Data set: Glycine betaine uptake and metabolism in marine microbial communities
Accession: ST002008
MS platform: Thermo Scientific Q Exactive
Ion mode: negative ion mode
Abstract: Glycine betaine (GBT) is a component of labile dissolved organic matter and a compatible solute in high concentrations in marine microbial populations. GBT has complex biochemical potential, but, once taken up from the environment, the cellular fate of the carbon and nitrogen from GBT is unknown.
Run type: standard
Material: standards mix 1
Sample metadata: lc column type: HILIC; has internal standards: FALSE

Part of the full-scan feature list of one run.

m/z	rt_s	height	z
106.040	403	1.1e7	-
107.035	403	2.7e6	-
132.056	403	1.6e6	-
83.024	403	1.5e6	-
109.040	403	1.4e6	-
91.029	403	1.2e6	-
145.051	403	8.9e5	-
82.040	403	8.4e5	-
121.051	403	7.2e5	-
116.928	407	1.7e6	-
60.983	410	1.4e6	-
164.071	412	2.9e6	-
116.927	414	1.7e6	-
60.980	416	8.1e5	-
61.001	420	1.5e6	-
80.964	424	1.0e6	-
60.008	425	2.7e6	-
60.996	426	6.9e6	-
132.056	426	6.8e5	-
106.040	427	4.0e6	-
60.983	427	1.3e6	-
83.024	427	9.6e5	-
107.035	427	9.3e5	-
109.040	427	7.3e5	-
116.927	428	1.4e6	-
61.017	431	7.2e5	-
60.870	433	7.0e5	-
61.001	434	1.5e6	-
155.009	438	1.3e7	-
111.019	438	8.5e6	1
60.983	438	1.4e6	-
60.988	444	7.0e6	-
116.034	450	2.2e6	-
166.054	450	8.5e5	-
132.056	453	8.9e5	-
60.983	455	1.3e6	-
116.928	461	1.6e6	-
61.001	461	1.3e6	-
107.035	463	1.3e6	-
132.056	463	1.1e6	-
